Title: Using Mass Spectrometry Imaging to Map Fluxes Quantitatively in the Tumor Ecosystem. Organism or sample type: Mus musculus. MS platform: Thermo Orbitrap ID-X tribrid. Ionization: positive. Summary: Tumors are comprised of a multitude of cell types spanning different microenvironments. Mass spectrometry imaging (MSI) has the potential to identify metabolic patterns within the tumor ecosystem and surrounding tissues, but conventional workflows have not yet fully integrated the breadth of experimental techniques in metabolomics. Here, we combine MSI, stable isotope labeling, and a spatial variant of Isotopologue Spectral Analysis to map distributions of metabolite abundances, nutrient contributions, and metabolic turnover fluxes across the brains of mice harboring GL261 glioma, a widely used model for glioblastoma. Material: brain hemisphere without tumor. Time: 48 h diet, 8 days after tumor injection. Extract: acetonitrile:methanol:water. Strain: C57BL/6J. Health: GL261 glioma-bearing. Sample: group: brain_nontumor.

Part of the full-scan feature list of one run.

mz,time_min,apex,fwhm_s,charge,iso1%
202.924,12.28,3.7e3,8,-,-
159.113,12.28,3.6e3,22,-,-
154.086,12.28,3.5e3,35,-,-
137.046,12.28,3.4e3,72,-,-
96.044,12.28,3.4e3,24,-,-
74.060,12.28,2.8e3,25,-,-
101.071,12.28,2.7e3,22,-,-
115.123,12.28,2.7e3,16,-,-
191.091,12.31,8.0e3,16,-,-
72.081,12.31,6.9e3,20,-,-
86.060,12.31,6.4e3,12,-,-
95.060,12.31,6.3e3,24,-,-
105.055,12.31,5.5e3,14,-,-
125.071,12.31,4.6e3,24,-,-
329.182,12.31,2.9e3,53,-,-
107.060,12.31,2.5e3,143,-,-
143.081,12.31,2.4e3,41,-,-
90.055,12.31,2.3e3,8,-,-
126.091,12.31,2.2e3,16,-,-
74.096,12.34,3.4e4,35,-,-
122.095,12.34,1.5e4,10,-,-
188.070,12.34,4.0e3,37,-,-
130.966,12.34,2.4e3,26,-,-
100.076,12.37,6.4e3,28,-,-
134.012,12.37,5.1e3,39,-,-
141.051,12.37,4.6e3,35,-,-
173.081,12.37,4.6e3,18,-,-
110.060,12.37,3.3e3,43,-,-
193.998,12.41,4.3e4,77,-,-
190.107,12.41,9.7e3,8,-,-
89.060,12.41,5.9e3,12,-,-
86.096,12.41,5.8e3,12,-,-
97.991,12.41,5.2e3,31,-,-
214.927,12.41,5.2e3,69,-,-
202.924,12.41,4.3e3,16,-,-
152.082,12.41,3.9e3,63,-,-
84.044,12.41,3.5e3,8,-,-
154.086,12.41,3.4e3,8,-,-
152.057,12.41,2.5e3,53,-,-
92.036,12.44,2.4e4,28,-,-
157.028,12.44,9.6e3,16,-,-
93.040,12.44,5.5e3,27,-,-
74.060,12.44,3.0e3,32,-,-
115.070,12.44,2.2e3,71,-,-
155.070,12.47,4.7e3,16,-,-
96.044,12.47,3.8e3,12,-,-
126.055,12.47,3.5e3,8,-,-
180.044,12.47,2.5e3,47,-,-
214.091,12.50,2.2e4,135,1,8
132.102,12.50,7.9e3,47,-,-
116.002,12.50,6.2e3,14,-,-
105.055,12.50,5.1e3,10,-,-
199.987,12.50,5.1e3,20,-,-
116.071,12.50,5.1e3,22,-,-
130.050,12.50,3.5e3,37,-,-
90.055,12.50,3.0e3,26,-,-
120.081,12.50,3.0e3,43,-,-
166.086,12.50,3.0e3,53,-,-
277.926,12.50,2.5e3,59,-,-
178.975,12.54,1.2e4,14,-,-
157.028,12.54,8.8e3,8,-,-
173.081,12.54,5.5e3,8,-,-
123.080,12.54,4.1e3,26,-,-
91.054,12.54,3.9e3,32,-,-
159.113,12.54,3.7e3,43,-,-
102.055,12.54,3.4e3,30,-,-
196.080,12.54,2.2e3,39,-,-
259.975,12.54,2.2e3,45,-,-
139.018,12.57,8.4e3,45,-,-
552.857,12.57,5.9e3,104,-,-
236.934,12.57,4.6e3,37,-,-
84.044,12.57,3.9e3,12,-,-
203.139,12.57,3.8e3,29,-,-
186.076,12.57,2.3e3,47,-,-
273.955,12.60,6.3e3,223,-,-
116.002,12.60,6.1e3,12,-,-
240.142,12.60,5.1e3,57,-,-
69.033,12.60,3.6e3,35,-,-
206.154,12.60,3.3e3,41,-,-
104.107,12.60,2.8e3,26,-,-
112.076,12.60,2.4e3,32,-,-
213.098,12.64,3.7e4,134,-,-
79.042,12.64,3.0e4,60,-,-
191.091,12.64,9.2e3,8,-,-
213.095,12.64,6.5e3,53,-,-
116.071,12.64,6.3e3,10,-,-
113.071,12.64,4.0e3,30,-,-
172.116,12.64,3.7e3,122,-,-
151.096,12.64,2.9e3,49,-,-
109.076,12.64,2.8e3,43,-,-
118.065,12.64,2.8e3,16,-,-
129.102,12.64,2.4e3,30,-,-
235.966,12.67,1.3e4,61,-,-
173.477,12.67,1.0e4,55,-,-
105.045,12.67,5.9e3,18,-,-
144.065,12.67,3.9e3,14,-,-
189.123,12.67,3.6e3,30,-,-
98.060,12.67,3.0e3,43,-,-
155.034,12.67,2.2e3,39,-,-
178.975,12.70,1.3e4,10,-,-
355.954,12.70,2.6e3,88,-,-
194.085,12.74,4.1e4,132,-,-
114.091,12.74,7.6e3,20,-,-
100.076,12.74,7.2e3,12,-,-
104.037,12.74,6.5e3,20,-,-
86.060,12.74,5.9e3,12,-,-
199.180,12.74,5.2e3,16,-,-
128.071,12.74,4.8e3,8,-,-
170.118,12.74,4.6e3,59,-,-
84.044,12.74,4.6e3,18,-,-
86.096,12.74,4.4e3,18,-,-
214.099,12.74,4.1e3,65,-,-
96.044,12.74,3.9e3,16,-,-
142.086,12.74,3.6e3,53,-,-
93.045,12.74,3.2e3,30,-,-
154.123,12.74,3.0e3,88,-,-
90.055,12.74,2.8e3,12,-,-
551.885,12.74,2.3e3,14,-,-
296.917,12.74,2.2e3,67,-,-
427.378,12.74,2.2e3,94,-,-
239.139,12.77,4.4e4,55,-,-
277.977,12.77,3.3e4,92,-,-
98.984,12.77,2.9e4,20,-,-
259.966,12.77,1.3e4,83,-,-
376.893,12.77,1.3e4,84,-,-
190.107,12.77,1.1e4,28,-,-
177.975,12.77,9.8e3,22,-,-
173.081,12.77,6.6e3,24,-,-
123.100,12.77,5.4e3,24,-,-
141.051,12.77,5.0e3,20,-,-
111.055,12.77,4.9e3,24,-,-
393.920,12.77,4.7e3,81,-,-
111.092,12.77,4.4e3,14,-,-
126.055,12.77,4.2e3,47,-,-
151.061,12.77,4.0e3,39,-,-
118.086,12.77,3.7e3,57,-,-
193.134,12.77,3.4e3,53,-,-
400.244,12.77,2.8e3,53,-,-
100.112,12.77,2.8e3,12,-,-
111.080,12.77,2.5e3,78,-,-
158.081,12.77,2.4e3,39,-,-
204.088,12.77,2.3e3,16,-,-
137.060,12.77,2.3e3,8,-,-
87.044,12.80,1.7e4,61,-,-
236.950,12.80,1.1e4,53,-,-
89.060,12.80,7.1e3,22,-,-
116.071,12.80,5.6e3,22,-,-
154.086,12.80,5.2e3,24,-,-
105.055,12.80,5.0e3,18,-,-
412.873,12.80,4.9e3,84,-,-
113.071,12.80,4.2e3,22,-,-
171.149,12.80,4.0e3,108,-,-
114.055,12.80,3.3e3,37,-,-
84.081,12.80,2.5e3,72,-,-
153.091,12.80,2.2e3,30,-,-
202.924,12.83,5.1e3,20,-,-
163.133,12.83,4.9e3,28,-,-
276.196,12.83,3.9e3,161,-,-
118.065,12.83,3.7e3,18,-,-
277.180,12.83,2.2e3,37,-,-
134.013,12.87,4.8e3,10,-,-
498.822,12.87,4.3e3,20,-,-
111.055,12.87,3.8e3,8,-,-
374.895,12.87,2.8e3,75,-,-
277.128,12.87,2.7e3,38,-,-
313.176,12.87,2.5e3,55,-,-
172.097,12.87,2.4e3,57,-,-
262.144,12.87,2.2e3,28,-,-
112.051,12.90,9.5e3,24,-,-
398.875,12.90,8.2e3,36,-,-
105.055,12.90,5.9e3,16,-,-
574.839,12.90,4.2e3,39,-,-
236.909,12.90,3.9e3,34,-,-
91.054,12.90,3.5e3,29,-,-
434.855,12.90,3.5e3,14,-,-
572.849,12.90,3.3e3,32,-,-
154.086,12.90,3.2e3,14,-,-
294.155,12.90,2.3e3,30,-,-
259.117,12.90,2.2e3,57,-,-
572.863,12.93,2.3e4,198,-,-
438.855,12.93,1.6e4,108,-,-
220.932,12.93,1.4e4,10,-,-
596.809,12.93,1.1e4,194,-,-
191.091,12.93,8.6e3,16,-,-
194.082,12.93,5.9e3,71,-,-
87.043,12.93,5.1e3,12,-,-
396.891,12.93,4.7e3,24,-,-
239.135,12.93,4.4e3,53,-,-
374.910,12.93,4.1e3,47,-,-
418.869,12.93,3.7e3,12,-,-
277.972,12.93,3.5e3,69,-,-
97.991,12.93,3.4e3,57,-,-
195.088,12.93,3.4e3,55,-,-
365.207,12.93,2.7e3,69,-,-
816.738,12.93,2.3e3,20,-,-
104.071,12.96,2.4e4,184,-,-
594.846,12.96,1.8e4,14,-,-
280.902,12.96,1.2e4,18,-,-
298.912,12.96,1.1e4,20,-,-
83.060,12.96,6.5e3,28,-,-
